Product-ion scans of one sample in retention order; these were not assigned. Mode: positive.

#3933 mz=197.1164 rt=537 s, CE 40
mz,intensity
68.3847,15
74.0233,18
74.9308,100
93.9104,17
107.1652,19
116.7021,16
137.5360,20
156.2343,20

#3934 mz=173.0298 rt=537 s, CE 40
mz,intensity
71.9295,32
72.0092,3
72.9372,5
89.9399,14
90.9033,24
97.0078,7
99.0034,48
107.9508,16
122.0192,100
125.9609,33
130.9666,7
132.0034,4
148.9767,57
149.9405,18
150.0142,68

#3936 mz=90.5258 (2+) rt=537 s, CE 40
mz,intensity
56.9651,100
58.7220,6
67.5100,39
76.5151,81
79.0181,7
79.3601,6
85.5203,6
88.0232,11
112.6545,6
130.5414,6
168.9814,8

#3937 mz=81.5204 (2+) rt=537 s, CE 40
mz,intensity
56.9652,100
57.7002,9
67.3548,10
67.5100,24
71.6098,9
76.5151,41
77.4162,9
85.7361,10
91.0350,9
145.3093,14

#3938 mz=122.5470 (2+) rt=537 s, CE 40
mz,intensity
56.9650,96
58.5048,12
61.0073,1
67.5100,45
70.0126,10
74.9754,2
76.5150,41
79.0179,97
79.5197,4
85.5205,5
88.0231,100
88.5249,5
90.5259,5
97.0285,7
99.5309,4

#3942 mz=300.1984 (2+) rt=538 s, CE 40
mz,intensity
63.8700,58
65.3796,62
66.5483,74
89.0826,77
102.0912,100
118.2945,68
324.0645,71
486.5721,72

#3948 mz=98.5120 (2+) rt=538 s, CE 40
mz,intensity
54.3548,7
56.9651,100
57.0451,14
67.5100,18
71.0495,8
72.9371,14
73.0707,8
76.5150,29
85.5203,9
87.0039,80
96.0095,32
96.4246,7
98.5116,7
103.6142,7
113.9635,45
131.9741,18
160.3912,8
176.8695,8

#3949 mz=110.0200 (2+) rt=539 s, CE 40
mz,intensity
56.9650,2
66.4907,2
72.9370,4
76.5151,3
77.9986,5
85.5203,3
86.0064,3
86.5055,3
87.0040,100
87.5057,6
88.0043,2
88.0232,1
90.9477,4
96.0092,25
97.0096,3
98.5122,5
113.9635,31
131.9739,18

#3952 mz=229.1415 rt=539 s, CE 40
mz,intensity
73.0615,55
90.9475,61
129.9364,67
229.1415,100

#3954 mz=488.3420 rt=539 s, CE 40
mz,intensity
59.0494,77
89.0600,86
112.1365,57
133.0853,100
147.1013,58
226.0202,69
230.9836,63
338.3915,78

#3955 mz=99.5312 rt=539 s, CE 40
mz,intensity
56.9651,100
73.8828,16
87.0040,33

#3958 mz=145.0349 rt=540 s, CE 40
mz,intensity
56.9650,4
60.9578,2
60.9867,1
62.9292,31
78.9970,5
80.9395,1
81.0142,1
84.9596,17
85.0287,2
90.0196,8
97.0077,31
99.0032,4
102.9704,3
104.0086,2
120.9812,2
121.9661,39
122.0191,100
145.0356,4

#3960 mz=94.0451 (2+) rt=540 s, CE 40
mz,intensity
50.5159,3
59.5213,18
60.0218,3
62.0238,3
68.5265,15
69.0270,3
71.0291,100
71.5297,14
72.0279,6
77.0084,2
80.0343,56
80.5350,8
81.0329,4
82.5369,7
89.0396,2
91.5425,2
100.0243,5
118.0346,4

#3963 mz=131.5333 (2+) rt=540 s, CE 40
mz,intensity
56.9651,31
76.5151,55
85.5204,51
86.0180,13
87.0041,94
88.0041,60
88.0231,34
89.0019,14
96.0093,29
97.0096,100
97.0285,23
98.0070,29
98.5121,12
99.5120,19
106.0147,14
113.9634,18
115.9638,20
133.9743,17

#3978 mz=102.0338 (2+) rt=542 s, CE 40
mz,intensity
56.9651,100
58.5048,8
59.0607,2
60.0448,12
61.0398,7
61.1001,1
67.5100,42
70.0127,4
76.5151,51
79.0177,28
85.5206,9
88.0231,35
97.0286,2

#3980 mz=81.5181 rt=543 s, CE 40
mz,intensity
54.1074,8
56.9652,100
62.8691,8
67.5102,18
74.4743,7
74.6857,7
76.5150,38

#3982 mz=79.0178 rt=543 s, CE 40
mz,intensity
52.0186,22
56.9651,100
60.0447,55
61.0400,9
67.5102,13
76.5148,20

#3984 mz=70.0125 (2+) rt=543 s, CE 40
mz,intensity
54.0087,91
60.5920,83
62.4123,89
68.0722,93
92.0762,100
121.8048,83

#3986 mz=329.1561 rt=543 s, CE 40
mz,intensity
92.0757,30
137.8899,26
159.9710,34
160.1880,28
179.1039,30
197.0095,32
329.1570,100

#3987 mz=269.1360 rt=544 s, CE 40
mz,intensity
104.7194,89
171.6552,100

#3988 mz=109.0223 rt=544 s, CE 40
mz,intensity
72.9369,4
74.9976,2
77.9986,7
84.0030,1
86.0063,10
87.0041,100
90.9477,3
95.0117,3
96.0092,26

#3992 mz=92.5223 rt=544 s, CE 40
mz,intensity
60.9579,100
63.1401,26
69.5062,41
75.4636,20
77.2519,20
78.5112,26
80.2181,19
81.2911,18

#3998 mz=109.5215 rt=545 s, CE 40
mz,intensity
72.9370,6
74.9978,2
77.9988,5
86.0066,5
87.0040,100
90.9477,3
96.0094,23

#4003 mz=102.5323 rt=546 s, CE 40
mz,intensity
56.9651,100
60.0448,4
61.0398,5
68.0120,1
79.0178,23
88.0231,32
97.0285,4

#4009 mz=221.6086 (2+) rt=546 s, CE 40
mz,intensity
55.3966,78
75.5750,81
77.7942,95
119.7163,92
128.0906,85
178.3015,100

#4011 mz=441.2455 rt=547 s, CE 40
mz,intensity
67.0150,57
88.1250,50
297.7326,58
300.1874,51
352.4206,62
436.8111,69
441.2409,100

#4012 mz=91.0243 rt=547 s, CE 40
mz,intensity
50.7111,5
54.3807,4
56.9651,100
58.5049,6
67.5100,31
74.8812,5
76.5151,54
87.6467,5
88.0233,8
89.4664,5

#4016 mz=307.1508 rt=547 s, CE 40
mz,intensity
65.1215,83
66.5906,100
69.6766,78
86.5452,76
99.0462,77
139.8016,82
231.3950,85
282.0930,89

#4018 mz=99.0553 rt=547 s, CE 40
mz,intensity
56.9650,100
67.5098,39
80.5434,25
80.7680,24
87.0040,100
92.3970,24
93.4897,24

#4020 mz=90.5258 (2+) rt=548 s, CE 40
mz,intensity
56.9651,100
62.9395,6
63.2202,6
67.5100,34
76.5152,41
85.5206,7
87.5745,5
87.5807,5
99.0486,6
168.2301,6

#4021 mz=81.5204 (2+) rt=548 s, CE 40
mz,intensity
56.7388,11
56.9651,100
57.9852,11
67.5100,26
72.4774,10
76.5151,61

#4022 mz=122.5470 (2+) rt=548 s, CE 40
mz,intensity
56.9650,97
58.5047,11
61.0073,1
67.5100,48
70.0125,10
74.9755,1
76.5152,40
79.0179,100
79.5198,4
85.5206,5
88.0231,100
88.5249,5
90.5259,4
97.0285,8
99.5309,4

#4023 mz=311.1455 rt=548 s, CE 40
mz,intensity
135.8609,84
142.1625,82
181.0863,88
200.8670,100

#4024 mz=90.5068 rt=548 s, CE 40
mz,intensity
56.6408,4
56.9651,100
67.5100,34
76.5152,41
79.0179,5
85.5200,10
88.0232,8

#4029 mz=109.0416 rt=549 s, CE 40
mz,intensity
72.9370,6
74.9978,2
77.9989,5
86.0065,11
87.0040,100
90.9478,3
95.0115,1
96.0094,26

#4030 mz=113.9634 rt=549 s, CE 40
mz,intensity
62.0238,3
71.0291,100
72.9372,3
80.0343,55
89.0396,1
90.9477,2
91.0009,4
91.9995,1
100.0244,4

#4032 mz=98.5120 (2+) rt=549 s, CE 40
mz,intensity
55.1291,10
56.0497,11
56.9650,100
57.0451,25
57.9358,10
71.0492,14
76.5153,19
87.0042,90
96.0091,13
100.1845,10
113.9634,40
120.6424,10
131.9740,21
149.6103,10
188.7533,9

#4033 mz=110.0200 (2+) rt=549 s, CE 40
mz,intensity
56.9651,3
67.5102,1
72.9370,6
76.5150,2
77.9987,4
85.5206,2
86.0065,3
86.5056,3
87.0040,100
87.5052,6
88.0047,2
90.9477,3
96.0094,31
96.5107,1
97.0096,3
98.5121,6
113.9634,30
131.9740,20

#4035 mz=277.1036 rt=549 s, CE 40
mz,intensity
59.8899,60
147.1027,53
167.9451,60
172.1440,63
179.8227,62
223.2139,59
264.7615,55
277.1048,100

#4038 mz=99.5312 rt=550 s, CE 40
mz,intensity
56.9650,100
87.0044,28

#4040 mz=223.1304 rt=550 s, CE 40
mz,intensity
56.9426,18
70.0680,9
72.9372,44
90.9478,12
113.9637,100
131.9741,91
132.9582,17
155.9751,37
156.0065,12
157.0618,10
159.9698,59
169.1977,10
176.9807,21
177.9567,13
194.9919,12
219.1767,12

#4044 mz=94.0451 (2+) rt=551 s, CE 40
mz,intensity
50.5161,2
58.9981,2
59.5213,20
60.0217,3
62.0241,3
68.5265,13
71.0291,100
71.5298,14
72.0279,5
77.0082,2
77.5319,2
80.0343,43
80.5351,7
81.0332,3
82.5371,8
91.5425,2
100.0243,5
118.0349,3

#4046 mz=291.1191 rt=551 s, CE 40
mz,intensity
52.9099,85
67.9977,92
187.1383,99
234.7347,100
279.8904,92

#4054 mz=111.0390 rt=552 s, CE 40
mz,intensity
55.0687,3
56.9651,21
60.0446,3
72.9370,12
77.0127,4
87.0039,100
88.0040,10
88.0231,5
90.9478,3
96.0096,23
97.0095,19
98.0069,3

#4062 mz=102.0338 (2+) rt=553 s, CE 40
mz,intensity
51.8176,1
56.0018,1
56.9651,100
58.5049,12
59.0606,5
60.0446,18
61.0398,5
62.8064,1
67.5100,51
70.0126,2
76.5151,48
78.9626,1
79.0178,22
85.5204,9
88.0232,40
132.5924,1
156.8263,1

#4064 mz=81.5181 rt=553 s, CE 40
mz,intensity
54.0341,15
56.9651,100
67.5100,55
76.5151,45

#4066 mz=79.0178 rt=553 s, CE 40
mz,intensity
52.0184,21
56.9650,100
59.2144,18
60.0445,40
67.5100,44
76.5151,21

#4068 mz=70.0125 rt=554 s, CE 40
mz,intensity
69.0449,100
70.0290,6
70.0402,3
70.0481,6
70.0652,13

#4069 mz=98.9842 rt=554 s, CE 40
mz,intensity
50.0778,6
56.9651,26
87.0037,8
98.9840,100

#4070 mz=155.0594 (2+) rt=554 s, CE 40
mz,intensity
56.9650,7
62.5314,3
67.0543,3
72.9370,100
81.0698,3
88.4761,4
90.9477,46
99.6579,3
108.9581,16
113.9635,51
131.9739,54
147.3813,3
153.4074,3
175.0273,28
193.0385,21
201.6789,3
235.6603,3
308.0411,3

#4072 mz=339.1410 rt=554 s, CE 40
mz,intensity
86.9213,68
153.9678,69
281.7294,78
296.0490,95
339.1433,100

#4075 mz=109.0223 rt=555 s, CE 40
mz,intensity
72.9370,4
77.9987,5
84.0030,2
86.0066,9
87.0040,100
90.9477,2
95.0117,2
96.0095,21

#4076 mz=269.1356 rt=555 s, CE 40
mz,intensity
50.3135,64
58.4623,71
64.8079,64
66.5639,71
104.9889,73
207.3940,71
269.1359,100

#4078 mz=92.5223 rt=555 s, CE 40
mz,intensity
59.4803,45
60.9580,100
69.5065,41
81.1928,43

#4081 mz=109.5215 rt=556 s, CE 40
mz,intensity
72.9372,6
77.9985,5
86.0065,7
87.0040,100
90.9477,4
96.0094,30

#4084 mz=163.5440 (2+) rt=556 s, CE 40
mz,intensity
51.6635,14
56.9650,68
57.0700,26
73.3031,14
80.9450,21
84.9597,21
100.0243,21
116.9663,82
118.0347,18
127.5391,19
139.9821,100
140.0299,92
140.5281,66
142.5734,14
271.3071,21

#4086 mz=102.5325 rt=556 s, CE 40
mz,intensity
56.9651,100
60.0447,4
61.0399,7
70.0122,1
79.0179,23
88.0231,31
97.0285,4

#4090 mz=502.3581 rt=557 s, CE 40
mz,intensity
54.4500,29
55.7339,31
59.0494,100
89.0596,70
117.2458,27
370.9550,30

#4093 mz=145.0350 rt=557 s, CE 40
mz,intensity
56.9650,2
60.9580,2
60.9867,2
62.9294,34
78.9972,7
81.0145,2
84.9597,15
90.0198,5
97.0077,27
99.0033,2
99.0400,1
102.9705,2
103.9553,1
120.0236,1
121.9661,44
122.0191,100
145.0350,2

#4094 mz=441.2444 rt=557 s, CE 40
mz,intensity
56.7534,10
72.2486,11
73.8949,10
75.5588,11
79.1174,10
121.5653,11
222.1958,12
441.2465,100

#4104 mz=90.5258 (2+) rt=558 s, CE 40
mz,intensity
51.7651,7
56.9651,100
58.5048,11
67.5100,35
76.5152,55
88.0235,8
96.3051,7
103.2392,7

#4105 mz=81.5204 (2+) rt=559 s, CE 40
mz,intensity
56.1771,19
56.9650,100
67.5100,34
76.5153,47
118.3098,20
159.2231,21

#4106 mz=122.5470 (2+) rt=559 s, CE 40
mz,intensity
56.9650,100
58.5049,13
61.0075,1
67.5099,49
68.0116,1
70.0126,9
74.9756,2
76.5152,41
77.0171,1
79.0179,100
79.5197,3
85.5205,5
88.0231,99
88.5251,5
90.5258,5
97.0285,8
99.5309,5

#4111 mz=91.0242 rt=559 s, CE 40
mz,intensity
50.9394,7
56.9651,100
62.8019,6
63.4609,6
65.3021,6
67.5100,40
76.5150,59

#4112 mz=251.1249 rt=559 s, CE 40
mz,intensity
63.1228,20
151.9458,22
154.1928,22
190.6605,23
251.1248,100

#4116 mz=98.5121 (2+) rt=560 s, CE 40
mz,intensity
55.8378,13
56.9651,100
57.0450,53
57.0529,15
72.3810,13
74.1194,11
74.9860,12
76.5153,17
87.0039,95
96.0091,28
101.7433,12
102.3003,15
113.9634,47
117.8202,12
131.9740,23
156.8731,12

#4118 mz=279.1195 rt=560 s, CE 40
mz,intensity
179.9546,20
204.0675,19
223.1082,23
279.1212,100

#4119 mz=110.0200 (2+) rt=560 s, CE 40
mz,intensity
56.9651,2
72.9370,5
74.9981,1
76.5152,4
77.9989,4
85.5206,3
86.0062,2
86.5057,4
87.0040,100
87.5057,5
88.0043,1
90.9477,3
96.0095,30
97.0092,4
98.5120,5
113.9634,29
131.9740,18
154.9902,1

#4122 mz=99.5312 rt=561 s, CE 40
mz,intensity
50.9705,24
56.9650,100
58.0439,22

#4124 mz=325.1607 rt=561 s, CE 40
mz,intensity
63.3987,85
92.0821,99
132.2268,92
177.2026,100

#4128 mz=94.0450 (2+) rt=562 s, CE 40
mz,intensity
50.5161,3
59.5213,18
60.0218,2
62.0241,3
68.5265,13
69.0269,2
71.0291,100
71.5298,13
72.0280,8
77.0084,2
80.0343,54
80.5349,7
81.0332,4
82.5371,9
89.0399,2
91.5424,2
100.0243,4
118.0350,5

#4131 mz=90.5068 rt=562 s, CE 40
mz,intensity
56.9652,100
58.5048,6
67.5102,41
69.9614,6
76.5151,63
85.5203,9

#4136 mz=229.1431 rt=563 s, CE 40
mz,intensity
65.6160,75
71.0395,76
83.3973,80
147.7736,84
229.1449,100

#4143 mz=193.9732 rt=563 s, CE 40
mz,intensity
58.0655,16
74.0572,13
92.0773,14
102.9480,17
135.0443,100
135.0535,15
138.1576,12

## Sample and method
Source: Canis lupus familiaris
Acquired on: Thermo Q Exactive Orbitrap
Material: serum
Sample: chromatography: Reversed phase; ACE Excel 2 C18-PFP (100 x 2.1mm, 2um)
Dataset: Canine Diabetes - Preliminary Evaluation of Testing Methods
